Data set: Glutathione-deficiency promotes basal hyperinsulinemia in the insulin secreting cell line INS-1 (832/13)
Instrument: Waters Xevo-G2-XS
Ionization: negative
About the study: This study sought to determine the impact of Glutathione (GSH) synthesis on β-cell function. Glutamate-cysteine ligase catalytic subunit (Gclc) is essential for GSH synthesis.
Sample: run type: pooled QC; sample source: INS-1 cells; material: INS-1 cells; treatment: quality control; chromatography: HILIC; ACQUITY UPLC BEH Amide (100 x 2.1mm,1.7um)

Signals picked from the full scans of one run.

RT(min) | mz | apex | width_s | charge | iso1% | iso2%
0.55 | 491.254 | 8.6e3 | 5 | - | - | -
0.55 | 719.425 | 8.5e3 | 4 | - | - | -
0.55 | 787.416 | 7.9e3 | 2 | - | - | -
0.55 | 320.223 | 7.8e3 | 1 | - | - | -
0.55 | 429.218 | 7.4e3 | 2 | - | - | -
0.55 | 253.087 | 6.4e3 | 3 | - | - | -
0.55 | 325.313 | 8.1e4 | 1 | 1 | 26 | -
0.55 | 337.193 | 8.1e4 | 2 | - | - | -
0.55 | 167.106 | 7.3e4 | 3 | 1 | 12 | -
0.55 | 241.216 | 4.5e4 | 3 | 1 | 17 | -
0.55 | 366.170 | 3.2e4 | 2 | - | - | -
0.55 | 319.224 | 2.7e4 | 2 | - | - | -
0.55 | 338.191 | 2.4e4 | 2 | - | - | -
0.55 | 501.312 | 1.9e4 | 2 | - | - | -
0.55 | 437.247 | 1.2e4 | 5 | - | - | -
0.55 | 667.521 | 1.2e4 | 3 | - | - | -
0.55 | 307.264 | 1.1e4 | 1 | - | - | -
0.55 | 393.263 | 1.1e4 | 2 | - | - | -
0.55 | 266.080 | 1.1e4 | 4 | - | - | -
0.55 | 385.255 | 1.0e4 | 3 | - | - | -
0.55 | 509.488 | 1.0e4 | 2 | - | - | -
0.55 | 565.523 | 8.7e3 | 3 | - | - | -
0.55 | 267.067 | 8.3e3 | 2 | - | - | -
0.55 | 181.024 | 7.6e3 | 7 | - | - | -
0.55 | 513.304 | 7.3e3 | 4 | - | - | -
0.55 | 441.257 | 6.8e3 | 2 | - | - | -
0.55 | 810.507 | 6.3e3 | 2 | - | - | -
0.56 | 381.374 | 8.0e4 | 1 | 1 | 28 | -
0.56 | 511.353 | 4.8e4 | 2 | 1 | 32 | -
0.56 | 433.212 | 4.7e4 | 1 | - | - | -
0.56 | 228.202 | 4.0e4 | 2 | - | - | -
0.56 | 811.524 | 3.3e4 | 2 | 1 | 50 | -
0.56 | 279.231 | 3.2e4 | 1 | - | - | -
0.56 | 154.063 | 2.6e4 | 2 | - | - | -
0.56 | 463.272 | 2.5e4 | 4 | - | - | -
0.56 | 705.410 | 2.4e4 | 1 | 1 | 34 | -
0.56 | 295.226 | 2.1e4 | 3 | - | - | -
0.56 | 797.510 | 2.0e4 | 2 | 1 | 44 | -
0.56 | 300.088 | 1.9e4 | 2 | - | - | -
0.56 | 253.217 | 1.8e4 | 3 | - | - | -
